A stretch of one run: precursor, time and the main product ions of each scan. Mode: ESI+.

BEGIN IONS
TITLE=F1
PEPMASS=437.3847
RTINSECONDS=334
81.0711 4
126.1026 3
136.9284 4
155.0942 2
157.0979 37
158.0986 5
166.0493 2
200.1340 3
205.0487 3
217.1910 3
227.1360 3
316.1432 3
320.3047 3
332.0596 2
394.3387 4
401.3072 3
420.2936 3
435.2688 3
435.2849 3
435.3220 3
435.3723 16
437.3864 100
END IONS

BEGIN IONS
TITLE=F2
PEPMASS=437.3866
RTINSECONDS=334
87.0434 3
124.0809 3
130.0606 3
139.0864 3
151.1111 2
157.0961 42
158.1029 3
173.1342 2
200.1407 3
221.1403 3
222.1557 2
240.2640 3
282.2760 2
325.3202 4
366.1513 2
394.3487 4
419.3094 4
421.3580 3
435.2753 3
435.3170 7
435.3719 22
437.3846 100
END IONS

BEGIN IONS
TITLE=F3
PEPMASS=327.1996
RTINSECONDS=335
85.0908 5
85.1037 7
91.0520 7
99.9804 6
109.1018 5
121.1062 6
159.0070 8
172.1571 6
184.0810 5
185.0290 8
187.1105 6
207.1821 7
208.1229 10
227.0663 8
229.1874 5
266.1573 6
293.2082 6
294.1015 6
299.1641 10
303.1713 5
307.2599 6
327.2015 100
END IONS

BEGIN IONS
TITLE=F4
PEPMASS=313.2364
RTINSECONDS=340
95.0873 6
100.0747 7
116.0767 8
141.1305 8
164.1537 6
165.0710 9
166.0935 8
171.1013 7
173.0983 6
180.0732 6
239.1702 6
243.1523 9
263.0775 7
267.1759 9
268.1899 7
283.1559 6
283.1827 10
284.1878 11
296.3021 6
311.1533 9
311.3108 6
313.2320 100
END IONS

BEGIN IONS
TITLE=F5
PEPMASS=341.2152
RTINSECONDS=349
85.1006 2
91.0570 4
123.1166 3
135.1128 2
139.0859 2
143.0501 2
159.0115 2
164.0748 2
174.0964 2
185.0267 3
213.0922 2
221.0438 2
255.2265 2
282.2796 100
283.2829 13
325.3098 2
326.3040 11
327.3075 4
339.2537 4
339.2978 12
339.3478 3
341.2105 14
END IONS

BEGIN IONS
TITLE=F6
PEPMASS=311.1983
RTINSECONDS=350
81.0686 8
85.0678 10
109.0589 7
123.1165 14
125.0990 7
130.0928 10
132.9775 7
135.0414 26
136.0455 8
161.0498 7
161.0970 16
175.0389 7
194.1203 6
195.0630 7
195.1029 8
220.0995 10
220.2597 7
236.2058 9
255.1011 7
293.1801 14
309.1574 9
311.1986 100
END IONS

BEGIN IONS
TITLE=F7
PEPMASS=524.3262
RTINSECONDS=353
81.0712 4
89.0611 4
104.1098 3
121.0979 2
133.0856 8
177.1103 6
184.0730 2
199.1270 2
210.1178 3
221.1407 3
243.1525 4
263.2380 2
307.2626 25
308.2714 6
309.1962 2
309.2747 3
433.2094 2
521.3181 11
521.8277 7
522.3295 8
522.3850 2
524.3260 100
END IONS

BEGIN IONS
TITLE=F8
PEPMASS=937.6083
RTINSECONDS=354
89.0633 1
133.0990 1
161.1405 1
207.1459 1
262.1987 1
307.2644 2
308.2709 2
309.2690 1
325.3193 2
393.3086 1
531.3742 1
539.3313 1
661.3538 1
725.3963 1
823.4961 1
839.5631 1
933.6556 4
934.5886 1
934.6709 1
935.5191 1
935.5717 1
937.6051 100
END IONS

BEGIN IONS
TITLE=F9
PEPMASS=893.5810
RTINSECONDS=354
89.0588 1
133.0834 1
273.2449 1
307.2624 2
308.2638 1
321.2423 1
325.3222 2
326.3318 1
336.2481 1
419.2243 1
495.3727 1
595.3181 1
597.3221 1
779.4901 1
780.4767 1
888.8707 1
889.4642 1
889.6284 3
890.5822 1
890.6338 2
891.6031 1
893.5799 100
END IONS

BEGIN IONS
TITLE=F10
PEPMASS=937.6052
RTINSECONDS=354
89.0603 1
133.0916 1
177.1109 1
178.1165 1
271.1431 1
282.2911 2
307.2617 3
308.2662 4
325.3205 2
358.9919 1
421.2327 1
509.1485 1
682.8523 1
823.4863 1
824.4964 1
876.7617 1
916.6668 1
933.5833 1
933.6451 4
934.6609 2
935.5406 1
937.6068 100
END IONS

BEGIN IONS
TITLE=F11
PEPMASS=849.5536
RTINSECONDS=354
139.1122 1
184.0732 1
307.2652 3
308.2674 3
325.3243 2
432.2558 1
433.2735 1
551.3015 2
735.4528 2
736.4413 1
811.4063 1
828.5884 1
841.7460 1
845.5048 1
845.6001 3
846.5095 1
846.5497 2
846.6024 3
847.4974 1
847.5504 1
847.6238 1
849.5534 100
END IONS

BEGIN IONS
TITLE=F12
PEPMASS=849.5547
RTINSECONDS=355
133.0861 1
184.0752 2
303.6724 1
307.2597 1
308.2639 1
325.3221 4
337.2699 1
523.2729 1
530.8588 1
551.3168 1
568.3083 1
666.3875 1
666.9178 1
735.4484 1
737.4433 1
810.5542 2
845.4628 1
845.5249 1
845.6061 2
846.6216 2
847.5011 1
849.5526 100
END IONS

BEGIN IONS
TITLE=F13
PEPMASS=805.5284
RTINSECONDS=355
217.0941 1
307.2625 1
324.1697 1
325.3220 2
397.1693 2
398.1732 1
405.2619 1
415.1880 2
433.2068 1
507.2810 1
623.3981 1
624.5441 1
691.4247 2
692.4270 1
801.5063 1
801.5656 2
801.6477 1
802.5226 2
802.5833 1
803.4163 1
803.9069 1
805.5278 100
END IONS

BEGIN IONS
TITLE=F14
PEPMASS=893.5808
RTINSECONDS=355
89.0581 1
133.0819 2
143.0769 1
147.0994 1
165.0830 1
307.2612 5
325.3253 10
333.2779 1
595.3388 1
710.9478 2
711.9411 1
779.4776 1
834.8099 1
854.5828 2
889.5926 3
889.6366 2
890.5838 1
890.6063 2
891.5469 2
891.6230 2
892.0160 2
893.5813 100
END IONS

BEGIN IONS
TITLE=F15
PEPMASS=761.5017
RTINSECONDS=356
111.0386 2
123.1198 1
166.0888 2
177.1150 2
188.1030 2
229.1658 1
325.3197 4
326.3257 1
379.1619 1
394.1915 1
421.2345 2
421.3421 1
495.2917 2
617.2898 1
648.3949 1
737.3911 1
757.4730 1
757.5602 2
758.4523 1
758.5561 3
759.4519 2
761.5019 100
END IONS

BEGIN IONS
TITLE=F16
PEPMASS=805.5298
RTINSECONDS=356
117.0906 3
133.0844 6
205.1260 3
306.7124 3
325.3305 5
379.1571 4
397.1655 3
415.1789 8
433.2042 4
492.5999 3
691.4221 5
692.9349 4
720.3779 3
737.3875 4
755.3878 6
757.3880 4
801.5181 8
801.5901 6
802.4690 3
802.5722 4
803.4910 4
805.5309 100
END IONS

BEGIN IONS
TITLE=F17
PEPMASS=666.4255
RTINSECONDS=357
89.0589 20
133.0824 11
134.0882 6
155.1027 9
166.0894 5
168.1101 5
221.1398 15
254.1438 6
307.2634 10
309.1967 5
325.3247 5
583.3626 5
633.4184 9
634.4296 6
651.3307 5
655.4238 6
655.9255 5
663.4042 18
663.9397 26
664.1639 5
664.4431 22
666.4191 100
END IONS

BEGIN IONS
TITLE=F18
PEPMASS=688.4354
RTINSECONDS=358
89.0605 17
113.0557 6
117.0939 6
119.0844 7
124.0791 6
133.0841 17
177.1110 7
199.1240 7
199.1724 5
221.1348 8
265.1640 5
309.1737 7
325.3177 12
353.2193 6
441.2792 5
648.8685 6
677.4390 10
677.9396 8
685.4351 5
685.9519 54
686.4510 41
688.4312 100
END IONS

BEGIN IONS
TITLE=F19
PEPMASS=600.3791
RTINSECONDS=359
80.0563 3
85.1026 6
89.0598 9
117.0890 4
133.0855 12
144.0755 4
177.1136 9
188.1029 6
199.1236 5
221.1386 5
227.1998 3
243.1511 4
265.1617 4
505.2942 3
589.3885 5
589.8808 5
590.3910 4
597.3730 5
597.8990 17
598.3988 14
598.6927 5
600.3781 100
END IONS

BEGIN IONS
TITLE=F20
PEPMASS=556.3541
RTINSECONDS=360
87.0425 2
89.0589 12
99.1194 2
111.1146 3
117.0968 3
133.0855 17
134.0925 2
155.0968 3
177.1131 3
221.1380 6
232.1298 2
316.2228 2
333.1956 2
461.2538 3
461.2795 2
545.3602 7
545.8712 3
553.3386 9
553.8592 7
554.3687 8
554.6683 3
556.3502 100
END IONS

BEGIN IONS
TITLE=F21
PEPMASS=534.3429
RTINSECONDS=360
80.0532 4
85.1030 7
89.0609 12
99.1162 4
133.0851 12
177.1118 10
196.0933 4
199.1226 7
221.1417 4
254.1407 6
378.3441 8
379.3546 3
439.2415 5
457.2932 3
523.3422 9
531.3296 8
531.3629 7
531.8222 4
531.8634 4
532.3657 11
532.8282 5
534.3373 100
END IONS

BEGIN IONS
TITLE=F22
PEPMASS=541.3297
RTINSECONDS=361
89.0586 11
97.1048 2
125.0952 3
133.0858 13
141.1649 3
177.1147 6
188.1012 4
221.1431 3
227.2014 38
228.2045 6
232.1238 4
263.1178 3
281.1664 2
525.4020 3
526.4053 4
530.3325 3
531.3414 3
538.3149 11
538.8398 4
539.3502 3
539.3970 3
541.3260 100
END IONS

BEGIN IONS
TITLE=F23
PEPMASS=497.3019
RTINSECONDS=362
89.0609 6
131.0818 5
133.0855 9
175.0980 3
177.1125 4
184.0734 3
188.1034 3
221.1366 3
227.2001 37
228.2041 4
232.1272 4
282.2797 20
283.1843 2
326.3059 2
343.3325 5
344.3320 2
415.1836 2
481.3742 7
494.2922 9
494.7990 5
495.3101 5
497.3007 100
END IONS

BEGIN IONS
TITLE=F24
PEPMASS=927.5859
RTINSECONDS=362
131.0647 1
133.0857 1
134.0895 1
177.1116 1
227.1999 5
228.2046 2
229.2100 1
347.1557 1
385.1844 1
631.4276 1
728.4134 1
844.8032 1
923.6287 5
924.0059 1
924.6369 3
925.4934 1
925.5639 1
925.6095 1
927.5864 100
END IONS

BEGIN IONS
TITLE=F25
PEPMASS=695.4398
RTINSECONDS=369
89.0586 8
111.1098 3
117.0948 3
133.0856 10
166.0902 2
177.1129 12
199.1255 4
221.1369 10
243.1513 7
247.1581 2
290.7277 2
323.7369 2
408.3158 2
684.4468 2
684.9379 3
692.4218 5
692.4756 3
692.7499 3
692.9552 23
693.0696 3
693.4701 62
695.4341 100
END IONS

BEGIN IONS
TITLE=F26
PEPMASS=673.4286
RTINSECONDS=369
89.0605 16
99.1155 4
117.0895 4
124.0829 3
133.0883 9
166.0948 3
177.1116 9
199.1257 4
221.1384 9
243.1542 4
265.1661 4
419.2238 3
421.3436 3
443.3369 3
571.8531 3
582.3508 3
662.4286 5
662.9462 3
670.4212 6
670.9480 28
671.4457 17
673.4245 100
END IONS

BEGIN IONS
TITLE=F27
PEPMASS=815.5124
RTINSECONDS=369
89.0581 2
102.0657 1
133.0874 2
177.1125 2
184.0726 2
271.1476 1
283.2628 1
292.2372 1
408.3238 1
479.2600 1
485.3337 1
567.2940 1
729.4030 6
730.3961 2
743.4097 1
811.5468 3
812.5356 2
812.5547 2
813.0114 1
813.4799 3
813.5447 1
815.5107 100
END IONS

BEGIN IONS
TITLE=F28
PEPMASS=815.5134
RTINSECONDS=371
89.0602 1
133.0848 1
177.1127 1
184.0733 1
232.1289 1
243.1187 1
265.1632 1
283.2676 1
287.1487 1
375.1985 1
463.2485 1
551.3016 1
629.4100 1
729.4034 2
730.4025 1
811.5618 2
812.4743 1
812.5663 2
813.4957 1
813.5526 1
814.0056 1
815.5126 100
END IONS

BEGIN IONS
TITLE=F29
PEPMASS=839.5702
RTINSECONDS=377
85.1010 1
89.0574 1
133.0870 1
177.1068 1
221.1402 1
283.2642 1
393.3084 1
835.5837 1
835.6226 2
836.5394 1
836.6144 2
837.5543 3
837.6334 1
839.5696 100
END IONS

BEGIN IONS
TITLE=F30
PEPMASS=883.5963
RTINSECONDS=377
87.0447 1
89.0594 1
133.0864 1
177.1095 1
283.2631 1
516.8231 1
879.6571 2
880.6505 2
881.5859 2
883.5938 100
END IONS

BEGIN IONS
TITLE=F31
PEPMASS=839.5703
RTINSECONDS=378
89.0598 1
117.0922 1
133.0855 1
243.1581 1
283.2657 1
835.5145 1
835.6210 3
836.5638 1
836.6188 2
837.5507 3
837.6100 1
839.5702 100
END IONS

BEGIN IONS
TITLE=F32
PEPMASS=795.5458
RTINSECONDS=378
89.0606 2
124.0782 1
133.0855 2
177.1079 1
233.0685 1
283.2596 2
284.2654 1
791.5807 2
792.5973 1
792.9738 1
793.5268 3
793.6042 1
795.5438 100
END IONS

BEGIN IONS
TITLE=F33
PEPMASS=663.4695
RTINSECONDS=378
89.0593 2
113.0735 1
133.0845 1
145.1013 1
156.0774 1
165.0910 1
177.1130 1
184.0710 1
276.1590 1
283.2613 1
284.2716 1
323.2271 1
389.2826 1
629.9081 1
660.4324 1
660.4681 1
660.5084 1
660.9418 1
661.4457 19
663.4647 100
END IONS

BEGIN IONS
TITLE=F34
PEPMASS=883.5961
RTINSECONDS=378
89.0632 1
133.0833 2
177.1134 1
221.1416 1
283.2657 1
284.2679 1
879.6512 2
880.6512 1
881.5160 1
881.5781 1
883.5961 100
END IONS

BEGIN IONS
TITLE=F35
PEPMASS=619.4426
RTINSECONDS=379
212.9158 4
227.9269 4
229.9189 4
243.9393 4
245.9368 6
246.9214 4
247.9339 5
269.9365 4
287.9490 6
289.9423 4
290.9257 4
331.9533 6
351.9595 4
393.9700 5
413.9745 5
455.9872 6
475.9958 5
477.9866 7
540.0043 18
558.0178 9
617.4245 16
619.4389 100
END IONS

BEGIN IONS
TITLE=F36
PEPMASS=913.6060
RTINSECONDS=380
80.0550 1
89.0596 2
133.0842 1
177.1133 1
283.2631 1
284.2663 1
527.3387 1
909.6558 2
910.6498 2
911.6278 1
913.6061 100
END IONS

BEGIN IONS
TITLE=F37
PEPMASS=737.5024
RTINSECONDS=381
734.5486 1
737.5016 100
END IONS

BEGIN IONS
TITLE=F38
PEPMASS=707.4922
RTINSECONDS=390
283.2634 1
707.4922 100
END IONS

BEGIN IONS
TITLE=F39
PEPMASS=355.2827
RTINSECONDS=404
353.3524 19
355.2819 100
END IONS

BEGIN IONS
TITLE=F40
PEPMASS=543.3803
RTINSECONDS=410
81.0307 69
99.0833 31
101.0964 26
117.0903 99
118.0965 17
157.1031 33
157.1218 19
175.1077 22
175.1345 83
178.1137 22
186.1238 100
215.1441 75
313.1917 22
331.2329 36
389.2512 46
390.2541 21
445.2817 17
447.2939 66
505.3427 43
506.3466 19
541.3424 17
541.4318 24
END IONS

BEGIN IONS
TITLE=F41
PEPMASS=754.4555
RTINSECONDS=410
87.0454 5
89.0600 6
133.0871 19
144.0749 8
166.0869 5
177.1145 5
210.1166 11
221.1345 8
283.2620 38
284.2697 7
311.2940 20
312.2992 12
355.2853 7
383.2747 7
391.2910 9
395.2678 6
751.5159 59
751.8192 8
752.4713 35
752.5130 34
752.7989 32
754.4553 100
END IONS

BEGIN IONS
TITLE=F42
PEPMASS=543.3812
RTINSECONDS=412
81.0320 28
108.0840 13
115.0762 14
117.0902 47
133.0856 16
157.1030 49
175.1346 37
177.1144 18
186.1254 100
215.1466 37
233.1710 21
244.1647 38
283.2640 13
291.2149 20
302.2043 15
313.2057 12
331.2081 17
371.2501 13
389.2517 34
447.2916 39
505.3363 32
541.3430 15
END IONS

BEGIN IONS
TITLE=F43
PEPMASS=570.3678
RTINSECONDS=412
89.0611 4
117.0904 3
133.0881 5
177.1118 6
188.1047 2
210.1149 1
214.9940 2
276.1533 2
285.2774 2
311.2981 2
411.3560 2
412.3658 2
461.2666 4
464.3157 2
540.3601 2
559.8704 3
560.3817 2
567.3557 4
567.4156 2
567.8859 2
568.3953 4
570.3657 100
END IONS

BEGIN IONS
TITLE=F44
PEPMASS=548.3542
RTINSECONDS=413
85.1061 1
89.0602 4
117.0909 1
133.0878 3
144.0785 2
177.1137 7
210.1191 3
215.1444 1
221.1325 2
233.1471 1
308.2206 1
330.2497 1
393.3449 2
439.2533 2
523.2726 2
537.3529 2
537.8707 4
545.3671 27
545.4008 32
545.8782 6
546.3959 11
548.3533 100
END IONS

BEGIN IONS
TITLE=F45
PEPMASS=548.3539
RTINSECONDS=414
89.0579 4
102.0662 3
117.0896 3
133.0837 5
144.0736 3
177.1049 4
186.1221 2
254.1387 2
312.1305 2
330.2327 3
352.2548 2
356.7658 2
377.2193 3
439.2574 3
439.7596 2
537.3617 6
537.8540 2
545.3710 25
545.4019 44
545.8580 3
546.3958 20
548.3545 100
END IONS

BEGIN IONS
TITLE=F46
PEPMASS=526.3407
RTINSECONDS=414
89.0611 2
131.0681 2
133.0889 5
144.0770 3
163.0280 1
166.0887 3
199.2025 2
232.1267 3
288.1815 2
310.2023 1
327.2118 2
352.2520 2
417.2444 3
509.4133 1
515.3612 4
515.8697 3
523.3525 2
523.8453 3
524.3331 2
524.3638 2
524.4169 2
526.3400 100
END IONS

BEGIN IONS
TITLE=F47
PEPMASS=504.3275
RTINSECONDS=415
89.0595 2
133.0595 1
133.0846 5
166.0904 3
177.1120 2
179.1090 1
188.1078 2
210.1167 4
242.1589 1
254.1417 2
277.0975 1
308.2325 1
395.2268 2
482.3098 1
493.3372 3
493.8476 1
501.3466 23
501.4268 2
501.8153 4
501.8547 2
502.3464 11
504.3268 100
END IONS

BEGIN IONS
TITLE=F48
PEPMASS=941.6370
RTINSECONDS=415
89.0568 1
133.0849 1
177.1114 1
283.2591 1
311.2892 1
937.6858 3
938.0662 1
938.3115 2
938.5534 1
938.6685 1
938.8049 1
939.0738 1
939.3213 1
939.6125 1
939.7039 1
941.6371 100
END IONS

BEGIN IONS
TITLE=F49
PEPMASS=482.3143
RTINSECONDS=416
89.0588 6
99.1183 1
125.1309 1
130.0992 2
133.0858 4
166.0881 4
177.1114 1
188.1053 1
199.1256 1
210.1202 1
232.1264 3
254.1398 1
373.2109 2
397.3647 1
419.2368 1
471.3186 3
471.8250 2
479.3099 2
479.3482 1
479.8078 3
480.3168 2
482.3143 100
END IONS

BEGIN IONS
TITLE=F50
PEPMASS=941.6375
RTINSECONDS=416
85.1024 1
89.0583 1
177.1130 1
198.2265 1
221.1381 1
311.2917 2
312.2958 1
465.3306 1
531.3803 1
615.4140 1
806.2336 1
815.9855 1
883.5159 1
920.6565 1
937.5471 1
937.6909 5
938.3010 1
938.6802 2
938.8032 1
939.2742 1
939.6121 1
941.6373 100
END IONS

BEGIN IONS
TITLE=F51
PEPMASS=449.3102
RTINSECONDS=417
89.0588 100
97.1035 16
99.1181 17
133.0886 39
135.1204 15
144.0774 26
166.0898 16
177.1117 44
187.1413 23
188.1037 56
210.1169 41
221.1317 13
232.1277 21
290.1276 13
333.1921 18
340.2101 25
351.2030 24
377.2164 22
418.3280 17
418.3476 21
427.3084 15
437.2293 15
END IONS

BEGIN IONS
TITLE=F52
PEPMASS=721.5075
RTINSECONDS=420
718.5572 1
721.5075 100
END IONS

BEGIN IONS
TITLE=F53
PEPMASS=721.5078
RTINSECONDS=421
718.5623 1
721.5074 100
END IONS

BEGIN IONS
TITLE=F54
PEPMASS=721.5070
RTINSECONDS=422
133.0857 1
184.0758 1
283.2637 1
311.2934 1
717.5431 1
719.5013 1
721.5076 100
END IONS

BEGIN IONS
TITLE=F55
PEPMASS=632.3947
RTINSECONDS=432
89.0594 7
133.0853 6
166.0906 7
177.1093 3
178.1162 4
188.1027 5
221.1161 4
254.1451 3
279.8245 5
322.2436 3
325.2717 4
326.2740 5
327.2770 4
610.3933 4
624.7299 7
625.0541 3
628.9073 7
629.4277 3
630.0561 7
630.4066 19
630.7410 18
632.3928 100
END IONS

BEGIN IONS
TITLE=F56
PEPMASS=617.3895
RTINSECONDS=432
89.0611 10
125.9912 5
133.0847 8
166.0910 5
177.1136 8
188.1035 6
232.1290 6
254.1471 5
267.9419 5
276.1518 5
289.9441 5
331.9541 6
393.9708 7
475.9936 6
477.9908 5
540.0035 23
558.0134 8
610.0627 6
610.3901 8
615.4290 7
615.7188 9
617.3839 100
END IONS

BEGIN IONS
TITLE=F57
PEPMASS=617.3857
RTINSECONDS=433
89.0593 12
133.0846 7
166.0894 5
177.1115 5
210.1157 5
227.9248 5
245.9380 5
246.9220 5
248.9132 4
269.9381 6
289.9433 7
290.9289 6
331.9542 4
393.9724 7
455.9889 5
475.9899 6
477.9889 6
540.0110 17
558.0123 5
615.4188 9
615.7261 13
617.3832 100
END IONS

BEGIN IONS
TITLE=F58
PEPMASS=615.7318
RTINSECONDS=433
89.0609 19
133.0883 20
144.0782 11
177.1131 28
210.1150 22
229.9225 14
232.1289 15
245.9354 14
247.9335 11
254.1427 17
276.1515 11
344.2606 17
377.2185 12
610.0604 23
610.3988 23
610.7250 15
612.4138 100
612.9141 72
613.4206 51
613.9172 26
614.0789 12
615.7284 59
END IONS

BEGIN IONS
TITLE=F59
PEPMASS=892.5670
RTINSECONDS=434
89.0597 9
133.0856 7
166.0854 2
177.1117 3
188.1003 2
221.1393 2
265.1656 2
283.1585 2
283.2630 29
284.2657 7
311.2937 6
446.3432 6
453.2986 2
455.3306 2
639.3497 4
861.0502 2
889.5569 3
889.6187 3
890.0790 20
890.5866 21
890.6399 20
892.5639 100
END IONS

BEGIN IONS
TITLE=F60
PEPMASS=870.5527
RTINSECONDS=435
89.0611 3
133.0860 4
177.1133 3
210.1131 2
283.2624 13
284.2697 2
311.2977 2
446.3362 14
447.3384 5
838.0514 2
838.5543 2
860.0538 2
866.1923 5
866.5297 15
866.8627 12
867.1960 6
867.5479 9
867.5933 8
867.8492 2
868.0683 15
868.5823 20
870.5503 100
END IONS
